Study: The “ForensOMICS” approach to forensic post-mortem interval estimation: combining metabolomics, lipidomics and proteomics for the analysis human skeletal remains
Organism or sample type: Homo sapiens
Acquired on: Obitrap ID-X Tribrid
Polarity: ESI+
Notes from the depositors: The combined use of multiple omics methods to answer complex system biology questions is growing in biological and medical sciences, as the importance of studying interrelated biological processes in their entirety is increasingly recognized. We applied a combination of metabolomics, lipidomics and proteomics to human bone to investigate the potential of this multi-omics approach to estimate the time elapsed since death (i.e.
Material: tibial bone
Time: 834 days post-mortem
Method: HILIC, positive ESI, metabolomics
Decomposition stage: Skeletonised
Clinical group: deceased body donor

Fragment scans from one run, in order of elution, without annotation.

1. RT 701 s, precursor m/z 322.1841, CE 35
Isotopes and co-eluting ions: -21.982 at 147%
**large (20-100%)** 322.184
**medium (5-20%)** 173.459 227.662 163.504 77.831 98.423 169.845 67.718 88.336 201.694

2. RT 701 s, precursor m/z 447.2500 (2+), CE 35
**large (20-100%)** 173.459 147.355 147.374 115.086 147.346 779.417 147.328 589.262 147.366 214.577 235.731 152.686 147.384 127.735 147.733 151.318 117.480 153.352 147.337 123.634 117.577 109.708 99.746 95.119

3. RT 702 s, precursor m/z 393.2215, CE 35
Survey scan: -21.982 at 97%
**large (20-100%)** 393.221
**medium (5-20%)** 310.846 267.317 203.197 245.821 89.898 64.968

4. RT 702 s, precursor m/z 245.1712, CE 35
**large (20-100%)** 70.065 183.123 174.839 111.047 158.016 56.972 68.051

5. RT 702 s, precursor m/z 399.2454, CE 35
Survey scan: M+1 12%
**large (20-100%)** 70.065 399.245 95.015
**medium (5-20%)** 136.090 81.078 108.912 74.874 117.992

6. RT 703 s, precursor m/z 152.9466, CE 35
**large (20-100%)** 147.354 147.363 147.372 147.345 147.381 53.226 147.336 69.451 140.168 57.960 85.337 89.380 108.289 62.597 101.320 129.964

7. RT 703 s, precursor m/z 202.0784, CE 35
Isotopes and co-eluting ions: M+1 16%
**large (20-100%)** 202.077
**medium (5-20%)** 173.461
**small (0-5%)** 61.736 106.486 96.681 58.403 97.813 62.441

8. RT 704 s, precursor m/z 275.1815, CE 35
**large (20-100%)** 275.182 70.065 99.055 130.125 100.988

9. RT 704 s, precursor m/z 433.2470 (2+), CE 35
**large (20-100%)** 173.460 129.102 147.360 397.730 147.370 147.351 681.402 147.333 147.342 702.147 416.258 735.002 401.107 230.213 244.836 157.096 133.085 398.003 147.378 345.819 170.291 195.103 147.325 171.622 111.765 99.526 97.965

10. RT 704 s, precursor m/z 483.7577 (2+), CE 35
**large (20-100%)** 173.458 483.755 182.618 325.272 628.924 421.188 258.628 357.713 391.876 123.886 157.978 159.514 382.921 108.662 147.067 135.015 125.459 129.243 114.265 101.670 107.536 105.429 103.781 96.675

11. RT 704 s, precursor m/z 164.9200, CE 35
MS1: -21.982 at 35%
**large (20-100%)** 52.003 67.047 67.990 114.854

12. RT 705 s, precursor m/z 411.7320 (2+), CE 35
**large (20-100%)** 173.456 708.377 449.730 361.406 734.590 240.867 309.783 90.976 176.480 443.248 329.160
**medium (5-20%)** 136.109 136.011 115.086 115.682 98.231 98.368 100.710 101.487

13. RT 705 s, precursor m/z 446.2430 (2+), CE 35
**large (20-100%)** 446.242 147.352 147.361 173.461 147.343 271.718 443.449 324.368 208.999 425.746 286.000 147.372 213.256 228.241 322.691 313.661 339.537 629.119 322.712 230.899 234.655 460.534 574.468 131.690 216.748 190.849 147.381 191.041

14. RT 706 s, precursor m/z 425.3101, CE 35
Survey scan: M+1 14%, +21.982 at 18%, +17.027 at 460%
**large (20-100%)** 220.934 341.784 122.999 68.944 279.327 261.072 150.987 100.051 123.025 154.902

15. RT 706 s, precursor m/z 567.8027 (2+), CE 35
**large (20-100%)** 173.455 173.465 129.102 567.803 935.479 420.313 423.158 419.238 473.426 455.727 304.926 276.635 499.034 303.501 324.346 309.445 230.099 151.554
**medium (5-20%)** 112.588 151.795 163.740 116.431 114.599 110.211 114.524

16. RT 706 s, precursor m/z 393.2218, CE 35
**large (20-100%)** 393.220
**medium (5-20%)** 97.964 70.970 133.936 358.033 102.871

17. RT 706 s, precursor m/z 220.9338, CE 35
**large (20-100%)** 90.976 173.459 176.481 56.013 212.033 168.540
**medium (5-20%)** 58.481 96.217 137.189 57.760 71.589 86.469 73.852 67.707 89.294 65.709 58.288

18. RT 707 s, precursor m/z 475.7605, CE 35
**large (20-100%)** 89.059 70.065 133.085 459.278 394.165 360.784 107.034

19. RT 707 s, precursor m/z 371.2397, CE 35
**large (20-100%)** 70.065 371.239 246.295 129.102

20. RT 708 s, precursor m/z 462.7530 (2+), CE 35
**large (20-100%)** 173.463 173.452 296.453 708.934 249.607 197.067 164.796
**medium (5-20%)** 221.194 133.600 120.200 152.191 108.910 109.941 121.375 106.340 107.596 99.092

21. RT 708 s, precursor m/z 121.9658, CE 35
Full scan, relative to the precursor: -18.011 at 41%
**large (20-100%)** 93.057 94.065

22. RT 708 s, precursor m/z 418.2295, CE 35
**large (20-100%)** 70.065 90.976 314.924
**medium (5-20%)** 285.213 372.923

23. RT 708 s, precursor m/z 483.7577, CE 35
**large (20-100%)** 70.065 391.248 357.945 179.987

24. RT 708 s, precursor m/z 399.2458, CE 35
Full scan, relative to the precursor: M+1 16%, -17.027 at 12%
**large (20-100%)** 399.246 70.065
**medium (5-20%)** 172.107 78.017 225.147 211.118 322.219 271.823 64.030 74.082 128.033 69.015

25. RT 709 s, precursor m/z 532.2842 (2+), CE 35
**large (20-100%)** 173.461 532.286 502.792
**medium (5-20%)** 813.437 867.284 679.068 631.385 547.206 188.889 308.641 161.204 153.486 130.232 104.692 111.056 113.604 104.688 114.207 108.553 107.398 104.672

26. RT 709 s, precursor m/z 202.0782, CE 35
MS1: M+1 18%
**large (20-100%)** 202.077 86.096
**medium (5-20%)** 58.065
**small (0-5%)** 53.987 192.046

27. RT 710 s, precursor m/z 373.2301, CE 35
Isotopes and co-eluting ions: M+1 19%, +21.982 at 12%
**large (20-100%)** 373.230
**medium (5-20%)** 129.065 70.065 356.204 115.086 101.070 157.107 268.140 275.121 120.153 93.113 149.008

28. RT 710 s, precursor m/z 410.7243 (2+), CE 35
**large (20-100%)** 173.460 723.388 684.837 285.154 266.838 306.780 652.351 214.697 334.637 343.098 319.991 206.777 143.213 161.780 132.954 136.207 133.950 94.371 90.803
**medium (5-20%)** 90.676

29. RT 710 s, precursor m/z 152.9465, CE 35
**large (20-100%)** 107.700 114.476 105.089 92.410 81.081 51.507 139.309 134.616 81.008 84.178 57.471 57.220

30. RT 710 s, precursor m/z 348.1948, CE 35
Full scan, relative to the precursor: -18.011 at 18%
**large (20-100%)** 70.065 86.060 129.101 84.080 275.709 87.896 71.068 96.056 99.875
